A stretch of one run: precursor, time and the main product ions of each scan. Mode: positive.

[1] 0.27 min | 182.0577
"m/z","Rel. Int."
"182.0569","999"
"136.0725","187"
"165.0531","140"
"169.0060","108"
"109.0273","72"
"133.9270","65"
"170.0531","59"
"123.0421","56"
"150.0301","56"
"160.0205","54"

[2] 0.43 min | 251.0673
"m/z","Rel. Int."
"251.0706","999"
"234.9515","195"
"227.0668","109"
"229.0358","102"
"232.0595","102"
"198.9291","99"
"197.0891","86"
"198.9049","83"
"215.9952","83"
"245.0342","80"

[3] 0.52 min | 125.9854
"m/z","Rel. Int."
"84.9588","999"
"102.9674","130"
"110.0084","44"
"125.9843","44"

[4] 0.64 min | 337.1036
"m/z","Rel. Int."
"337.1018","999"
"335.1256","166"
"142.0654","141"
"233.0373","130"
"165.0245","108"
"86.0958","101"
"275.0434","101"
"90.9743","97"
"118.0730","87"
"172.0790","87"

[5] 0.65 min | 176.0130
"m/z","Rel. Int."
"158.0041","999"
"150.0234","848"
"100.9004","622"
"148.0201","603"
"160.0727","565"
"152.9461","509"
"156.9603","471"
"106.9891","434"
"132.9937","415"
"176.0090","415"

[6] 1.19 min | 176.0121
"m/z","Rel. Int."
"157.9980","999"
"152.0021","758"
"176.0131","681"
"166.0452","373"
"118.0688","362"
"160.9653","307"
"115.0005","296"
"168.1038","296"
"134.9817","285"
"136.9250","285"

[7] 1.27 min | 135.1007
"m/z","Rel. Int."
"135.0986","999"
"89.0581","452"
"119.0467","75"
"125.0170","65"
"122.9643","45"
"89.0342","38"

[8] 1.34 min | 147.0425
"m/z","Rel. Int."
"147.0439","999"
"119.0542","175"
"130.0055","97"
"132.0173","89"
"91.0520","62"
"92.0553","62"
"120.0535","62"

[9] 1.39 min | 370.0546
"m/z","Rel. Int."
"177.0534","999"
"215.0900","195"
"117.0323","164"
"149.0592","164"
"178.0553","137"
"248.9933","114"
"145.0328","96"
"285.0032","94"
"249.0625","92"
"303.1517","83"

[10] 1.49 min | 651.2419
"m/z","Rel. Int."
"265.1545","999"
"177.0544","621"
"337.0526","470"
"266.1574","113"
"651.2418","95"
"145.0282","64"
"178.0553","55"
"338.0573","53"
"248.1301","42"

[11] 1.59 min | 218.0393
"m/z","Rel. Int."
"105.0329","999"
"205.0602","195"
"174.9919","192"
"182.0490","186"
"206.9877","183"
"106.0358","137"
"196.0493","126"
"193.0052","120"
"216.0500","100"
"98.9777","97"

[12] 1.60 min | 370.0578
"m/z","Rel. Int."
"177.0537","999"
"147.0430","478"
"105.0327","469"
"368.2014","284"
"327.1485","211"
"193.0439","177"
"117.0320","172"
"198.0790","159"
"85.0279","155"
"75.0731","146"

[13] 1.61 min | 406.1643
"m/z","Rel. Int."
"177.0553","999"
"406.1641","797"
"259.1098","729"
"162.0228","403"
"145.0282","208"
"178.0594","141"
"260.1127","119"
"159.0862","113"
"199.0350","109"
"333.1414","107"

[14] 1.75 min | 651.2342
"m/z","Rel. Int."
"651.2401","999"
"169.0977","639"
"152.0686","310"
"177.0536","295"
"207.0642","157"
"502.1656","152"
"105.0165","140"
"172.0960","122"
"451.1246","110"
"487.7643","107"

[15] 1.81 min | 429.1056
"m/z","Rel. Int."
"271.1208","999"
"315.1104","983"
"253.1093","431"
"297.1003","403"
"339.1140","142"
"316.1161","127"
"401.1113","126"
"272.1213","101"
"357.1226","93"
"189.0471","92"

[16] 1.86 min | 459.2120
"m/z","Rel. Int."
"459.2112","999"
"152.0707","338"
"170.0778","147"
"457.1699","147"
"169.0931","133"
"289.0553","132"
"110.0227","111"
"272.1061","69"
"127.0328","62"
"129.0498","62"

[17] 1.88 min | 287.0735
"m/z","Rel. Int."
"287.0740","999"
"175.0367","135"
"274.0658","116"
"207.0690","95"
"119.0504","91"
"265.0655","85"
"131.0470","75"
"225.1996","70"
"204.9949","64"
"203.0975","56"

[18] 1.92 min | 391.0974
"m/z","Rel. Int."
"391.0968","999"
"273.0775","359"
"259.0468","271"
"365.0561","199"
"347.0432","146"
"85.0271","135"
"177.0170","135"
"382.6802","130"
"255.0446","106"
"238.0312","104"

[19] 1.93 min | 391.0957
"m/z","Rel. Int."
"391.0941","999"
"207.0648","324"
"365.0616","307"
"127.0381","222"
"367.9465","202"
"389.0413","202"
"329.0338","182"
"327.0637","158"
"349.1432","158"
"389.1707","154"

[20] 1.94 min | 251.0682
"m/z","Rel. Int."
"206.0796","999"
"120.0786","532"
"251.0702","362"
"235.0244","209"
"146.0604","141"
"177.0043","125"
"234.9496","108"
"229.1154","105"
"121.0796","91"
"218.0517","91"

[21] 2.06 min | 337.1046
"m/z","Rel. Int."
"337.1000","999"
"319.0782","121"
"163.0369","82"
"294.9214","77"
"315.1158","69"
"230.0817","62"
"155.0261","60"
"258.8994","60"
"276.0606","60"
"284.1561","60"

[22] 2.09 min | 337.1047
"m/z","Rel. Int."
"337.1061","999"
"126.0106","178"
"273.0538","160"
"237.0273","116"
"287.0750","101"
"295.9963","101"
"272.0722","98"
"107.0872","95"
"299.0727","95"
"296.0705","92"

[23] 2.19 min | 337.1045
"m/z","Rel. Int."
"337.1043","999"
"296.0797","120"
"326.0700","120"
"284.0602","77"
"266.0451","72"
"295.0306","72"
"81.0358","69"
"145.0245","69"
"327.0574","63"
"264.0850","58"

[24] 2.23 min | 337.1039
"m/z","Rel. Int."
"337.1013","999"
"177.0551","336"
"296.0839","158"
"147.0779","142"
"312.9265","142"
"320.0669","105"
"277.1066","96"
"121.0636","89"
"313.9217","89"
"277.9111","86"

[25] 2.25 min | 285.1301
"m/z","Rel. Int."
"285.1311","999"
"192.0390","156"
"233.0774","106"
"262.9401","92"
"252.0708","90"
"232.0584","87"
"79.0522","85"
"264.0733","74"
"121.0320","69"
"271.1668","69"

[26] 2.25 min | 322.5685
"m/z","Rel. Int."
"320.0654","999"
"254.0433","214"
"313.0728","194"
"311.0593","188"
"98.9770","136"
"163.0424","119"
"218.0450","108"
"236.0404","108"
"281.0707","93"
"285.0728","88"

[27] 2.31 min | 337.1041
"m/z","Rel. Int."
"337.1044","999"
"177.0539","119"
"221.9878","76"
"296.0786","72"
"317.2364","66"
"286.0393","60"
"131.0470","59"
"229.0875","57"
"147.0424","55"
"273.1316","55"

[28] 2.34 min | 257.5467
"m/z","Rel. Int."
"229.0486","999"
"227.0692","691"
"217.0470","609"
"252.9533","561"
"201.0490","431"
"189.0542","417"
"230.0480","383"
"231.0166","356"
"205.0453","349"
"217.0846","301"

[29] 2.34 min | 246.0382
"m/z","Rel. Int."
"246.0364","999"
"189.0532","468"
"243.0190","349"
"185.0228","314"
"213.0073","300"
"175.0677","273"
"174.9847","230"
"231.0211","230"
"199.0646","224"
"177.0039","196"

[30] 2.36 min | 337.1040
"m/z","Rel. Int."
"337.1040","999"
"287.0569","469"
"335.0715","139"
"335.1437","121"
"294.9142","107"
"209.0313","98"
"203.0152","87"
"277.0524","80"
"246.0683","74"
"272.0974","72"

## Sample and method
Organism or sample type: Citrus sinensis
Mass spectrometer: maXis 4G
Preparation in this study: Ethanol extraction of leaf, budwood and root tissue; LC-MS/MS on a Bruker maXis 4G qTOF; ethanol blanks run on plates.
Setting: orchard grove
Disease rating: 4.5
Strain: Ruby Red scion
Material: Leaf
Genotype: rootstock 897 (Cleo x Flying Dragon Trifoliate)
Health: Sick
Extract: ethanol
Study: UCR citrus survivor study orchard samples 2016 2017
